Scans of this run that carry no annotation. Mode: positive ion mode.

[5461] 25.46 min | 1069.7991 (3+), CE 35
1548.5739 [2514]; 1499.7048 [1985]; 1466.6791 [1267]; 1465.7950 [9999]; 1451.7816 [1893]; 1443.2772 [3698]
1416.6653 [1183]; 1409.7948 [1805]; 1358.3705 [1265]; 1055.1497 [1174]; 1032.8171 [9574]; 1026.8302 [1022]
1023.2585 [2384]; 1008.9219 [1135]

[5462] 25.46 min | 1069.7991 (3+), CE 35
1548.2006 [1293]; 1547.3906 [1858]; 1499.3534 [2790]; 1465.2660 [9999]; 1456.6910 [1042]; 1451.0492 [2356]
1442.6620 [3349]; 1416.0221 [1473]; 1408.8019 [2614]; 1357.5630 [2314]; 1032.2214 [7641]; 1026.3037 [1433]
1022.6189 [1254]; 1008.4387 [1409]

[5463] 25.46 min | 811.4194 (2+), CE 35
1221.6516 [717]; 1165.5557 [890]; 1164.5162 [1748]; 1065.4771 [712]; 801.6570 [617]; 794.1368 [431]
793.2702 [937]; 788.1044 [1501]; 737.5494 [1462]; 736.6028 [9999]; 722.6031 [1391]; 680.5535 [2907]
679.8317 [2448]; 666.0685 [1429]

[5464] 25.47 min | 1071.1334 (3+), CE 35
1549.4032 [2617]; 1548.6691 [1510]; 1500.0209 [994]; 1467.1925 [4277]; 1466.2715 [6440]; 1452.7594 [2868]
1443.7513 [3105]; 1410.6998 [1410]; 1055.6150 [1138]; 1033.3226 [9999]; 1032.5105 [1283]; 1026.9124 [1164]
1023.5956 [1379]; 1014.4053 [1005]

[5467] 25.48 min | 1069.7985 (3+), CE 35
1548.3834 [5053]; 1499.5571 [1399]; 1466.6310 [1488]; 1465.8390 [9999]; 1452.2889 [970]; 1451.4952 [1182]
1443.4746 [1371]; 1416.5820 [931]; 1409.2205 [2175]; 1304.5627 [1097]; 1303.8112 [933]; 1032.6763 [8495]
1026.6299 [1688]; 1023.2961 [1322]

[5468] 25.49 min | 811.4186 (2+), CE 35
1165.5358 [967]; 1164.5425 [1743]; 1065.4832 [807]; 801.7697 [572]; 793.2077 [688]; 788.5696 [1124]
787.8781 [986]; 737.5095 [2119]; 736.6055 [9999]; 722.6727 [1390]; 680.9925 [918]; 680.0916 [4880]
666.5580 [832]; 665.7759 [674]

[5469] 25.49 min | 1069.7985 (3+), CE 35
1548.1620 [785]; 1547.5261 [2219]; 1465.2843 [9999]; 1456.0519 [776]; 1442.6920 [2125]; 1415.7911 [789]
1408.8373 [2433]; 1358.1962 [1252]; 1054.5701 [1550]; 1037.1272 [684]; 1032.2307 [5478]; 1026.3672 [831]
1022.7810 [1633]; 943.8851 [801]

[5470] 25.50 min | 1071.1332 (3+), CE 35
1549.7000 [1557]; 1548.8929 [3586]; 1466.8043 [7148]; 1465.9987 [5903]; 1452.7830 [1523]; 1443.6212 [2793]
1416.6748 [1605]; 1410.2795 [1407]; 1409.5024 [2044]; 1358.7521 [1451]; 1037.4688 [1413]; 1033.0529 [9999]
1027.0555 [1716]; 1023.3928 [1401]

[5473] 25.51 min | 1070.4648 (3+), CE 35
1548.6620 [3166]; 1548.0028 [1719]; 1499.7737 [1919]; 1466.3223 [8993]; 1465.5095 [5048]; 1452.0592 [1903]
1443.4753 [2293]; 1409.2860 [1567]; 1358.5186 [1396]; 1357.7841 [1100]; 1304.8153 [1202]; 1036.5703 [1068]
1032.6952 [9999]; 1023.3954 [1676]

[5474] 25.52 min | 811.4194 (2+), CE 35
1221.5712 [587]; 1165.5342 [1000]; 1164.5686 [1655]; 1065.5420 [831]; 802.0772 [602]; 794.1631 [455]
793.2478 [1072]; 788.1460 [1846]; 737.4435 [1806]; 736.5858 [9999]; 722.6542 [1529]; 680.9940 [928]
680.0772 [4960]; 665.9821 [922]

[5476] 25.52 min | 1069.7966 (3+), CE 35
1547.6940 [2517]; 1499.1256 [2295]; 1465.2443 [9999]; 1456.3469 [1318]; 1451.0441 [1494]; 1442.8237 [3017]
1409.0623 [1860]; 1408.4391 [1202]; 1357.3588 [1448]; 1343.6891 [1133]; 1054.9009 [1487]; 1032.3060 [7094]
1026.3828 [2074]; 967.9670 [1096]

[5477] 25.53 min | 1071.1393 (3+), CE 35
1549.0978 [2387]; 1500.8414 [1254]; 1500.0023 [1031]; 1467.0856 [2457]; 1466.2753 [9618]; 1452.8680 [1454]
1452.0923 [1133]; 1443.6508 [2842]; 1409.9012 [2148]; 1359.1066 [1108]; 1055.6702 [1523]; 1033.0671 [9999]
1027.0813 [2187]; 1023.9996 [1177]

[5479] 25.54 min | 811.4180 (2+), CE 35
1222.5948 [528]; 1221.6438 [633]; 1165.5410 [1106]; 1164.5337 [1875]; 1065.5175 [818]; 801.6920 [495]
793.1170 [742]; 788.0462 [1806]; 737.5638 [1691]; 736.5974 [9999]; 722.6863 [1543]; 680.5178 [3042]
679.7942 [2313]; 666.0554 [1164]

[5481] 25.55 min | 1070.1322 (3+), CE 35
1548.1788 [4499]; 1466.3988 [4216]; 1465.5742 [9711]; 1451.4626 [1538]; 1443.2328 [2754]; 1416.0923 [1391]
1409.4103 [2101]; 1408.6855 [1393]; 1358.6229 [1226]; 1357.8600 [1833]; 1032.5728 [9999]; 1026.7358 [2199]
1023.3047 [2284]; 1000.2712 [1207]

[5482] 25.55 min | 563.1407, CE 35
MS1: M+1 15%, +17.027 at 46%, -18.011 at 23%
545.1224 [5717]; 544.1470 [2318]; 542.4442 [2798]; 534.2658 [4882]; 533.4319 [5820]; 531.5733 [2333]
519.3482 [4619]; 501.9520 [2536]; 474.8812 [2241]; 439.1453 [2401]; 400.3292 [1968]; 353.2632 [2195]
329.1702 [9999]; 311.1242 [2278]

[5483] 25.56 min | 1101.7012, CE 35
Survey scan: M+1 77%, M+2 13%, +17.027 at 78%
1084.7119 [4284]; 1083.7725 [1803]; 1044.5415 [2680]; 1043.6484 [670]; 970.6976 [743]; 892.4841 [1378]
746.2465 [650]; 666.2814 [9999]; 665.2590 [9887]; 648.2843 [2563]; 647.2773 [2392]; 607.3268 [1013]
486.2681 [2514]; 485.4009 [2335]

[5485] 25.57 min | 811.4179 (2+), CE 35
1222.5205 [554]; 1221.4695 [566]; 1165.6312 [1139]; 1164.5673 [1586]; 1065.5042 [618]; 801.7627 [525]
793.3536 [931]; 788.1124 [1678]; 737.5203 [2009]; 736.5872 [9999]; 722.5961 [1244]; 680.9768 [1070]
680.0869 [5414]; 666.0928 [1422]

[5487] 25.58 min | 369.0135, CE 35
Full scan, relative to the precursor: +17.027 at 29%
360.3380 [253]; 352.9897 [876]; 351.1516 [332]; 324.1921 [204]; 294.0818 [455]; 215.0075 [2282]
197.1139 [234]; 154.9772 [9999]; 153.1254 [254]; 136.9702 [617]; 112.9869 [793]

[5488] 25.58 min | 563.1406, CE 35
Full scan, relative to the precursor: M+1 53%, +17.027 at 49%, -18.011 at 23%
553.5066 [2773]; 549.2211 [6484]; 544.8854 [3652]; 544.0541 [2413]; 542.7333 [2300]; 534.4322 [5371]
533.5485 [9999]; 519.0563 [2163]; 501.8996 [2729]; 477.1540 [2135]; 475.3541 [2281]; 474.7199 [2104]
471.3976 [3110]; 329.1223 [7900]

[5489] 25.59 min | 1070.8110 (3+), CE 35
1548.3535 [3786]; 1499.7285 [1509]; 1477.2040 [928]; 1466.2848 [6181]; 1465.4039 [4069]; 1451.7534 [1826]
1443.1956 [2900]; 1409.6580 [2030]; 1408.8826 [1077]; 1358.1951 [1299]; 1055.2151 [2055]; 1032.6919 [9999]
1026.6012 [2037]; 1000.0040 [1476]

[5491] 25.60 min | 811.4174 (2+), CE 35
1165.5474 [937]; 1164.5811 [1328]; 1065.4755 [577]; 801.7037 [494]; 793.2059 [705]; 789.0665 [608]
788.0753 [1760]; 737.5145 [1698]; 736.6044 [9999]; 727.7351 [465]; 722.6722 [1130]; 680.9461 [852]
680.1129 [4191]; 666.0455 [1493]

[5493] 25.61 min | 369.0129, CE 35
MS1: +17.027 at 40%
353.0918 [1210]; 351.2285 [200]; 327.2026 [241]; 324.1818 [289]; 294.1060 [225]; 215.0964 [2568]
197.0715 [357]; 154.9319 [9999]; 153.0605 [210]; 137.0465 [629]; 112.9927 [619]

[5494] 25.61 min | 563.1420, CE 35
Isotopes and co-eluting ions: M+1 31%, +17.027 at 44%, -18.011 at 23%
552.4342 [2929]; 549.2452 [6762]; 545.1459 [4655]; 544.1740 [2629]; 534.9676 [2712]; 534.2994 [9999]
533.3829 [8232]; 519.1127 [4880]; 501.9467 [4274]; 475.2469 [5488]; 471.5411 [3298]; 465.8455 [3191]
439.1780 [2624]; 329.1960 [9677]

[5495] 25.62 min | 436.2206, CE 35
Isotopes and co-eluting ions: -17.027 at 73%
430.3845 [1008]; 426.9417 [2583]; 421.9529 [2712]; 420.3199 [2021]; 418.2852 [9999]; 404.1743 [1625]
395.1826 [1074]; 391.0729 [1706]; 378.9698 [1202]; 366.0483 [1450]; 361.9166 [1085]; 356.1058 [1169]
249.0666 [942]; 195.2216 [3381]

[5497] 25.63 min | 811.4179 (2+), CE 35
1221.5879 [711]; 1165.5503 [1030]; 1164.4891 [1492]; 1065.4598 [665]; 801.7112 [552]; 793.2131 [669]
788.5833 [1182]; 787.8683 [1203]; 737.5082 [1953]; 736.5868 [9999]; 722.5767 [1290]; 680.5569 [2761]
679.8598 [2798]; 666.0627 [1362]

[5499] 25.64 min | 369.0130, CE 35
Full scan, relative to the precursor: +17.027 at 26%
354.3515 [237]; 352.9847 [2428]; 351.1975 [1053]; 350.2106 [291]; 337.1086 [287]; 327.1618 [767]
324.1658 [330]; 214.9701 [2915]; 196.9957 [353]; 154.9619 [9999]; 152.9923 [336]; 136.9927 [300]
112.9824 [1283]

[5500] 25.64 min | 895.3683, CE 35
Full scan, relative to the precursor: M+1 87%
863.1495 [1900]; 772.1065 [264]; 740.2785 [364]; 733.1415 [9999]; 715.1786 [209]; 701.2239 [5468]
683.2535 [867]; 580.2075 [2276]; 568.2227 [373]; 548.2927 [1615]

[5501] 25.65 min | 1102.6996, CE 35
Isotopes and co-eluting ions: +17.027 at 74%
1084.6292 [2937]; 1083.6862 [1445]; 1044.4055 [1841]; 1043.3171 [637]; 892.3101 [1256]; 666.2988 [7323]
665.2933 [9999]; 648.3446 [2381]; 647.3093 [2646]; 514.3442 [540]; 504.2765 [551]; 486.2806 [1748]
485.2639 [2457]; 339.1564 [726]

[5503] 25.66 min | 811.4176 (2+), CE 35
1221.5793 [1277]; 1165.5513 [1774]; 1164.5433 [2917]; 1065.5210 [1194]; 794.0496 [1135]; 793.2292 [1244]
788.1636 [3127]; 737.0580 [9457]; 736.3910 [9999]; 727.8929 [1286]; 722.6594 [2379]; 680.5833 [4538]
679.8865 [5205]; 666.0450 [2009]

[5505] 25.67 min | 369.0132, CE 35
353.9980 [348]; 353.0824 [2237]; 351.1965 [1211]; 350.2131 [461]; 327.9236 [361]; 327.1167 [1028]
324.3146 [446]; 322.9550 [370]; 281.0351 [329]; 214.9709 [2364]; 197.1129 [476]; 154.9312 [9999]
153.1153 [371]; 113.0049 [786]

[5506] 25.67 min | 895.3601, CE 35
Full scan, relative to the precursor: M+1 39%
877.1452 [253]; 863.3677 [1803]; 862.7621 [362]; 772.2862 [301]; 740.0219 [228]; 733.1401 [9999]
715.4114 [218]; 701.0915 [5395]; 683.2565 [777]; 580.2115 [2186]; 568.2158 [553]; 548.2543 [1744]

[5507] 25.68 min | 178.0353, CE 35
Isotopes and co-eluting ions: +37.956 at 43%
170.0285 [708]; 165.8975 [518]; 162.0671 [457]; 160.0558 [3261]; 158.0135 [371]; 157.0390 [2413]
150.1356 [678]; 146.0296 [9999]; 137.1508 [657]; 136.1661 [882]; 134.0637 [299]; 122.1035 [380]
121.0963 [489]; 88.0442 [765]

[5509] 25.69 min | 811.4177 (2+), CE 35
1221.5486 [649]; 1165.5570 [848]; 1164.5189 [1482]; 1065.4871 [648]; 801.7492 [627]; 793.6037 [677]
788.0799 [1712]; 737.5219 [1488]; 736.6026 [9999]; 722.6824 [1228]; 681.0157 [795]; 680.0950 [4885]
666.5125 [715]; 665.7827 [713]

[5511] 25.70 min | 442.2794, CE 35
306.1335 [9999]; 304.1481 [325]; 288.2183 [536]

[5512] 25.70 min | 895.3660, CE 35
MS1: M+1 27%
882.2525 [250]; 863.2651 [1578]; 740.2957 [220]; 733.0615 [9999]; 715.4497 [210]; 701.1650 [5766]
683.2824 [755]; 580.2188 [1968]; 568.2413 [518]; 548.2086 [1306]

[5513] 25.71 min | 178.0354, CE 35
160.0292 [3032]; 158.0583 [398]; 157.1286 [3520]; 150.0340 [454]; 146.1258 [9999]; 145.0480 [1140]
142.1049 [270]; 137.0367 [1506]; 135.8885 [899]; 132.0733 [236]; 122.1224 [263]; 97.0887 [288]
95.0715 [333]; 88.0757 [1083]

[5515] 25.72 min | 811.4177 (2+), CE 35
1221.5281 [629]; 1165.5674 [1199]; 1164.5244 [1770]; 1065.4116 [660]; 801.7327 [680]; 793.1873 [776]
788.1434 [1802]; 737.5735 [1395]; 736.6277 [9999]; 723.0816 [1085]; 681.0311 [1004]; 680.0901 [4831]
666.5758 [803]; 665.7849 [720]

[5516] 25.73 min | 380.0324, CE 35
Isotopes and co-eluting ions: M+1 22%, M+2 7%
311.9165 [9999]

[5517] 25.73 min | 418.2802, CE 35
400.3234 [248]; 317.0645 [271]; 288.1743 [9999]; 270.1742 [2939]; 252.2180 [284]; 246.2093 [1012]
205.0345 [458]; 187.0248 [789]; 144.1403 [3283]; 127.1695 [442]

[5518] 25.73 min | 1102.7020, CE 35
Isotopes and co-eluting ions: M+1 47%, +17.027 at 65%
1084.5054 [2895]; 1083.5151 [1815]; 1044.4226 [2624]; 1043.3835 [818]; 892.3463 [1406]; 835.4230 [691]
666.3578 [9335]; 665.2703 [9999]; 648.2544 [2241]; 647.3458 [3591]; 607.2472 [1217]; 486.2560 [2106]
485.3759 [2553]; 339.1350 [1348]

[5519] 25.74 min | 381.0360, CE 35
312.9855 [9999]; 311.9836 [3576]

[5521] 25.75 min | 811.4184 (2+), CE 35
1221.5554 [600]; 1165.5679 [920]; 1164.6088 [1704]; 1065.5271 [778]; 788.6837 [1306]; 787.8622 [1008]
737.5023 [1972]; 736.5875 [9999]; 723.0506 [676]; 722.4107 [718]; 681.0473 [900]; 680.0533 [5532]
666.5264 [882]; 665.7986 [666]

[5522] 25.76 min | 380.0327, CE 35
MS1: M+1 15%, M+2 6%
311.8826 [9999]

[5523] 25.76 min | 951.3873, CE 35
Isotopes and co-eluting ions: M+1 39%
933.3640 [414]; 919.2567 [9999]; 901.3505 [630]; 883.1548 [203]; 828.2380 [704]; 796.2435 [2268]
789.2685 [1428]; 757.2625 [1671]

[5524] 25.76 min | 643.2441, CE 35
625.0518 [7079]; 599.1970 [3357]; 583.0662 [3720]; 581.1478 [2505]; 565.1537 [1345]; 557.1105 [2746]
538.9504 [1546]; 535.1661 [1189]; 523.1270 [1820]; 505.0537 [1908]; 481.1008 [4108]; 463.0228 [2010]
377.1487 [9999]; 359.2035 [3767]

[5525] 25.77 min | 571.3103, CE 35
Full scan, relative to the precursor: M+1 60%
561.9495 [2654]; 554.4062 [453]; 553.2540 [700]; 552.5449 [447]; 542.5075 [2301]; 541.6026 [9999]
539.6080 [428]; 510.8107 [433]; 505.9872 [631]; 503.8318 [583]; 491.7745 [580]; 484.9897 [415]
482.9814 [614]; 409.2502 [467]

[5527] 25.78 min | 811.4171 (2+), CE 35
1221.5695 [1147]; 1165.5430 [1701]; 1164.5312 [2380]; 1066.6110 [868]; 1065.4370 [892]; 793.3665 [1161]
789.0875 [1187]; 788.1611 [2588]; 737.0722 [9999]; 736.3680 [8700]; 722.6823 [1786]; 681.0565 [1638]
680.0788 [9486]; 665.9807 [1980]

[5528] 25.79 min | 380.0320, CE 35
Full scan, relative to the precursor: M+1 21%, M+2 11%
311.9686 [9999]; 311.1630 [1224]; 310.0394 [202]

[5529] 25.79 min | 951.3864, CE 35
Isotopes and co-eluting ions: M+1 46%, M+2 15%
933.3447 [315]; 919.2932 [9999]; 901.3372 [588]; 828.3110 [654]; 796.2304 [2113]; 789.2000 [1542]
757.2783 [1759]

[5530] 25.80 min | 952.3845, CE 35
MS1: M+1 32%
934.3527 [334]; 933.3093 [325]; 920.3607 [7240]; 919.3032 [9999]; 902.3008 [427]; 901.2752 [474]
829.2653 [440]; 828.1894 [826]; 797.2377 [1373]; 796.2231 [2097]; 790.2637 [784]; 789.2130 [1437]
758.2838 [649]; 757.2148 [1710]

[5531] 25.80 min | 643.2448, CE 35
625.1922 [9120]; 599.0239 [4611]; 583.0974 [6396]; 581.2632 [2563]; 565.1519 [3296]; 557.1003 [2685]
523.0987 [3188]; 505.0345 [1670]; 481.1838 [6083]; 462.9965 [2219]; 436.8654 [1383]; 377.1187 [9999]
361.1656 [1409]; 359.2127 [4206]

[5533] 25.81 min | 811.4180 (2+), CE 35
1165.5294 [868]; 1164.5415 [1662]; 1065.4762 [798]; 793.2424 [818]; 788.5799 [1095]; 787.8404 [1286]
737.5074 [1897]; 736.5823 [9999]; 723.1819 [875]; 722.4193 [761]; 681.0067 [997]; 680.0604 [4687]
666.5052 [709]; 665.7980 [691]

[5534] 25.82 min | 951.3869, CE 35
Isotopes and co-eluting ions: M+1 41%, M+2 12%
933.3450 [437]; 919.2650 [9999]; 901.3878 [529]; 828.1984 [731]; 796.2758 [2464]; 789.1628 [1472]
757.1944 [1743]; 666.2579 [217]

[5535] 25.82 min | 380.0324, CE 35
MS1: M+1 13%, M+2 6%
311.9635 [9999]; 311.2214 [1913]; 309.9685 [312]

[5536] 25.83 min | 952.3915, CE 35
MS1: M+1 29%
934.5317 [308]; 933.3806 [370]; 920.2552 [6650]; 919.2623 [9999]; 902.3622 [375]; 901.2950 [516]
829.2331 [459]; 828.2261 [925]; 797.2024 [1485]; 796.2467 [2644]; 790.2625 [616]; 789.2106 [1549]
758.2505 [661]; 757.2306 [1634]

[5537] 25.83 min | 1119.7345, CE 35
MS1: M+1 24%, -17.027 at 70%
1057.5970 [9999]; 999.7239 [1623]; 996.7410 [4738]; 964.1971 [1271]; 957.2113 [2182]; 925.1892 [1719]
919.1223 [4765]; 855.4283 [2793]; 737.0615 [1222]; 721.6214 [1194]; 717.0655 [1451]; 664.8892 [2336]
583.5421 [1999]; 557.2369 [1405]

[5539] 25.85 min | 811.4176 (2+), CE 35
1221.5760 [547]; 1165.5465 [973]; 1164.5510 [1526]; 1065.4674 [773]; 801.6690 [482]; 793.8453 [438]
793.1491 [646]; 788.1765 [1787]; 737.4819 [1990]; 736.5883 [9999]; 722.5936 [1127]; 681.0212 [786]
680.0727 [5097]; 666.1177 [1122]

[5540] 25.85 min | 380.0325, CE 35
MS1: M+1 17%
311.8941 [9999]

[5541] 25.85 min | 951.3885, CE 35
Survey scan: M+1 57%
933.3712 [478]; 919.3659 [9999]; 901.3574 [644]; 883.3109 [202]; 828.3538 [654]; 796.2540 [2394]
789.2951 [1249]; 757.3161 [1597]

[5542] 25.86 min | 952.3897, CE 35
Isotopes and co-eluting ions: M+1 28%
934.4295 [292]; 933.4293 [291]; 920.3162 [9999]; 919.3337 [7651]; 902.4329 [645]; 901.2679 [281]
829.3204 [740]; 828.2056 [864]; 797.3967 [1500]; 796.2753 [1721]; 790.2369 [1013]; 789.2368 [1157]
758.2350 [1178]; 757.3110 [1204]

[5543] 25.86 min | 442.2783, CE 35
306.1574 [9999]; 304.2119 [343]; 288.2001 [669]

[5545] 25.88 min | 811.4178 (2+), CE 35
1221.6075 [782]; 1165.5183 [1159]; 1164.5198 [1532]; 1065.4196 [665]; 801.7709 [679]; 793.6298 [770]
788.5853 [866]; 787.8499 [1073]; 737.4539 [2060]; 736.5640 [9999]; 722.6389 [1016]; 680.5715 [2771]
679.8193 [2658]; 666.0815 [886]

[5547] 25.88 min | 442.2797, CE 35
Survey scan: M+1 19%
306.1662 [9999]; 304.2588 [292]; 288.1635 [689]; 270.2387 [203]; 144.0724 [231]

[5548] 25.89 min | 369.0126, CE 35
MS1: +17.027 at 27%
353.0441 [1078]; 332.8824 [3542]; 327.2318 [396]; 324.0929 [336]; 314.9514 [1373]; 248.9038 [1149]
231.0536 [1571]; 214.9584 [3911]; 197.1091 [221]; 154.9055 [9999]; 153.0437 [208]; 136.9702 [1220]
127.0622 [272]; 112.9423 [1208]

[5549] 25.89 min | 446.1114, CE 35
431.1093 [2425]; 429.9998 [7079]; 428.3542 [2313]; 427.4984 [6308]; 418.3542 [1328]; 417.3193 [1052]
414.8810 [1494]; 413.9146 [1167]; 401.2793 [2021]; 400.3127 [2693]; 339.2029 [1067]; 309.2800 [4741]
308.3229 [9999]; 307.1325 [1871]

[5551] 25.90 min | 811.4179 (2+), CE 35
1221.6077 [586]; 1165.5188 [996]; 1164.4912 [1680]; 1065.4630 [771]; 802.0295 [481]; 793.9714 [450]
793.1524 [568]; 788.1135 [2145]; 737.5997 [1937]; 736.5745 [9999]; 722.6321 [1356]; 680.5809 [2983]
679.9035 [2837]; 666.1194 [1349]

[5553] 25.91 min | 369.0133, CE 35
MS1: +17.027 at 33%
352.9090 [1008]; 332.8500 [2900]; 324.2712 [214]; 315.0677 [726]; 249.0113 [823]; 230.9813 [1376]
215.0252 [3442]; 154.9994 [9999]; 153.0524 [344]; 136.9948 [1357]; 112.9973 [900]

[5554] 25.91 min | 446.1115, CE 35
430.0082 [9999]; 429.3582 [1246]; 428.1739 [1326]; 427.1026 [7079]; 405.1116 [966]; 404.2820 [2986]
400.1104 [1109]; 399.4704 [2264]; 386.3571 [987]; 359.9135 [802]; 309.2740 [3405]; 308.0565 [8080]
267.0401 [968]; 235.0692 [850]

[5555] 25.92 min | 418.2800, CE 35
288.1318 [9999]; 270.1903 [3305]; 252.2435 [301]; 246.2082 [678]; 204.9506 [413]; 187.0308 [782]
144.1012 [2981]

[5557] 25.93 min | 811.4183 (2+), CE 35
1222.6335 [716]; 1221.6538 [1100]; 1165.5771 [1755]; 1164.5200 [2851]; 1065.4558 [1269]; 801.6412 [1192]
793.1808 [1322]; 788.1517 [3549]; 737.0185 [9999]; 736.2949 [9325]; 722.6808 [1909]; 680.9863 [1330]
680.1138 [7192]; 666.0461 [2142]

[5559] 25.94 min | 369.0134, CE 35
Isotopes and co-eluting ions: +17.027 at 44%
353.0768 [1483]; 350.8246 [648]; 332.8438 [2049]; 327.2021 [484]; 324.1492 [395]; 314.9955 [781]
249.0245 [462]; 231.0268 [1063]; 215.0448 [2715]; 155.0227 [9999]; 136.9614 [823]; 112.9389 [439]

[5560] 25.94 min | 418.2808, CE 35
400.1312 [220]; 288.1763 [9999]; 270.0985 [3574]; 252.2568 [437]; 246.1429 [815]; 205.1734 [335]
187.0909 [721]; 186.1075 [200]; 144.0849 [2990]; 127.0240 [340]

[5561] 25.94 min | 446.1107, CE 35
437.8473 [2868]; 436.9350 [3320]; 431.1143 [1894]; 430.1451 [9999]; 429.4922 [6454]; 428.2358 [4399]
427.2138 [7348]; 418.2930 [2320]; 402.3511 [1889]; 388.0787 [2424]; 309.0040 [1721]; 308.1666 [1532]
301.2734 [1763]; 229.1642 [1470]

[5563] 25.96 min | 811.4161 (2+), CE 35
1221.6052 [696]; 1165.5413 [931]; 1164.5393 [1517]; 801.7527 [625]; 793.2757 [806]; 788.1014 [1608]
737.5333 [1205]; 736.6182 [9999]; 723.1052 [773]; 722.4252 [613]; 680.5082 [2697]; 679.7924 [2189]
666.4670 [732]; 665.8524 [691]

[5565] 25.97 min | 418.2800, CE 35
288.1548 [9999]; 270.1731 [3098]; 252.1623 [243]; 246.2543 [739]; 205.0753 [389]; 187.1265 [592]
144.1233 [3086]; 127.0862 [380]

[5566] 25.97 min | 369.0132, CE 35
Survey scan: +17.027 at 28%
353.0277 [1261]; 351.1606 [705]; 337.0648 [271]; 327.1866 [828]; 325.0951 [508]; 323.1030 [213]
249.1545 [256]; 214.9926 [3864]; 197.0158 [267]; 177.0968 [769]; 154.9755 [9999]; 153.1127 [296]
136.9280 [1605]; 112.9809 [664]

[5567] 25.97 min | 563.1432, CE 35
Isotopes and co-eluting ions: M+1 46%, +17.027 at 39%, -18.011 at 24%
549.2556 [2329]; 547.1865 [1521]; 545.0710 [3291]; 536.7818 [1379]; 534.6692 [3530]; 533.7271 [5107]
519.2047 [2101]; 501.9455 [2430]; 476.4890 [1841]; 475.2634 [2132]; 439.2328 [1784]; 434.3134 [9999]
416.3850 [6352]; 329.0921 [8461]

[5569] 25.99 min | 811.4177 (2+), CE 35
1221.5123 [571]; 1165.4692 [1070]; 1164.4893 [1661]; 1065.4937 [643]; 793.6100 [514]; 788.1392 [1608]
737.5999 [1677]; 736.6074 [9999]; 727.6767 [597]; 723.0551 [704]; 722.3488 [755]; 680.4976 [2658]
679.7923 [2595]; 666.0109 [1243]

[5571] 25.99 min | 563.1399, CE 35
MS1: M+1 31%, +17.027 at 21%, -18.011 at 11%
545.2591 [2946]; 544.6014 [2863]; 534.2589 [3364]; 533.6069 [6010]; 519.1557 [2754]; 474.7940 [1986]
439.0497 [4362]; 434.2225 [6659]; 416.4371 [3950]; 371.2656 [1821]; 353.2370 [1842]; 329.2149 [9999]
247.1315 [2248]; 177.1668 [1983]

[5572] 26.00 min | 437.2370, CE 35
419.4596 [3210]; 418.7804 [7582]; 410.1419 [4692]; 408.9931 [2780]; 408.3191 [3676]; 406.1401 [2473]
402.3607 [2221]; 392.9773 [3889]; 392.1222 [2474]; 391.0053 [9999]; 376.0107 [2400]; 362.2799 [3596]
303.2261 [2683]; 191.0046 [2328]

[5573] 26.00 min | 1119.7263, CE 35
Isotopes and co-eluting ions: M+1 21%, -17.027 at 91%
1101.0801 [2112]; 1066.2751 [9999]; 1065.5044 [5795]; 1022.4888 [2163]; 1004.7489 [2364]; 1000.1633 [3081]
844.5875 [3264]; 838.6088 [4646]; 837.8700 [3610]; 811.0603 [4309]; 752.4491 [2544]; 707.0041 [3081]
669.4251 [2242]; 625.1802 [2373]

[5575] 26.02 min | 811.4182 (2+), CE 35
1221.5593 [736]; 1165.5516 [1005]; 1164.5801 [1661]; 1065.5125 [661]; 801.8557 [763]; 793.6950 [805]
788.9130 [457]; 788.0966 [1621]; 737.5378 [1595]; 736.5925 [9999]; 722.6674 [1202]; 680.6196 [2776]
679.8724 [2668]; 666.0627 [1206]

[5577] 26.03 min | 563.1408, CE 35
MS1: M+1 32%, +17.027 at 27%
553.7986 [1590]; 548.8058 [1608]; 545.0829 [2416]; 544.4507 [2229]; 534.4043 [3569]; 533.6011 [4692]
531.0994 [1405]; 475.5142 [3198]; 439.0876 [2206]; 434.3608 [3562]; 416.3532 [2702]; 353.1893 [1926]
329.1642 [9999]; 247.0889 [2737]

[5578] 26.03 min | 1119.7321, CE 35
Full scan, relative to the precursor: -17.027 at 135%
1093.1971 [2534]; 1040.5095 [2927]; 1025.0453 [1228]; 1022.5330 [1338]; 991.9814 [1446]; 991.2998 [1413]
933.4487 [2088]; 892.0753 [1658]; 838.5258 [3896]; 837.6472 [9999]; 831.9950 [1435]; 829.5308 [1710]
724.7199 [1144]; 653.3035 [1400]

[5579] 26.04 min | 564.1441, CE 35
552.5418 [2018]; 548.5132 [3174]; 545.1261 [2802]; 543.2064 [2500]; 542.5862 [2954]; 536.7639 [2517]
534.4225 [9999]; 471.7038 [4233]; 462.3441 [2009]; 434.2778 [4314]; 416.3918 [2464]; 401.2474 [1886]
330.0270 [2087]; 329.0307 [3195]

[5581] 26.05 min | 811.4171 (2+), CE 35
1221.6018 [710]; 1165.5413 [920]; 1164.5667 [1703]; 1065.5149 [637]; 793.2428 [731]; 788.1408 [1894]
737.4976 [2088]; 736.5761 [9999]; 727.8306 [608]; 722.5958 [1443]; 681.0013 [1167]; 680.1004 [4990]
666.5550 [941]; 665.8008 [640]

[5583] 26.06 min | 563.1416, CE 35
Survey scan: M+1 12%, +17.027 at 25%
549.2399 [4502]; 545.2656 [3767]; 544.6636 [2480]; 542.5578 [2695]; 534.3370 [4714]; 533.5602 [4643]
519.1171 [2563]; 475.8647 [2602]; 475.1434 [2917]; 439.0116 [3012]; 434.3668 [2903]; 353.2012 [2922]
329.1500 [9999]; 247.1326 [2369]

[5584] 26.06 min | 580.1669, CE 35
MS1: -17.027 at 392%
571.0306 [1870]; 570.3086 [3620]; 562.1355 [778]; 551.8101 [691]; 550.9233 [2473]; 550.2855 [7738]
548.3760 [2005]; 547.2835 [3955]; 536.2850 [729]; 535.1815 [751]; 368.2084 [1983]; 367.2069 [9999]
335.2733 [924]; 195.1193 [969]

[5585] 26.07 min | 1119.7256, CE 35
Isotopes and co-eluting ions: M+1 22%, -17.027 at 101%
1083.5851 [4931]; 1080.2710 [3569]; 1066.3005 [3501]; 1053.4404 [2131]; 999.1929 [4004]; 977.2611 [2429]
957.3132 [2693]; 909.8619 [2243]; 838.4091 [2690]; 837.7583 [9999]; 830.2079 [2727]; 802.9844 [6977]
758.9805 [6796]; 680.4148 [2527]

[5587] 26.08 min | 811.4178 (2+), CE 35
1221.5884 [694]; 1165.5873 [957]; 1164.5312 [1738]; 1065.4590 [705]; 801.7336 [624]; 794.1114 [468]
793.2090 [701]; 788.1226 [1976]; 737.5469 [1411]; 736.5934 [9999]; 722.6940 [1216]; 680.5843 [2469]
679.9159 [3064]; 666.0731 [1371]

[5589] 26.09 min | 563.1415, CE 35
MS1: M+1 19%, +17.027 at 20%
549.1906 [3672]; 545.1661 [5537]; 544.4427 [2423]; 535.0130 [2724]; 534.2742 [6874]; 533.3823 [4409]
527.1669 [2802]; 519.3306 [3647]; 476.5131 [2358]; 475.4357 [3933]; 439.0052 [3064]; 401.0156 [2617]
329.0249 [9999]; 247.1221 [3542]

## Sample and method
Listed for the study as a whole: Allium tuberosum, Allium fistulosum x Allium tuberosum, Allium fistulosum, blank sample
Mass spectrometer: LTQ-FT (Thermo Fisher Scientific)
This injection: tissue: leaf; organism: Allium tuberosum; cultivar: Kinumidori
Project: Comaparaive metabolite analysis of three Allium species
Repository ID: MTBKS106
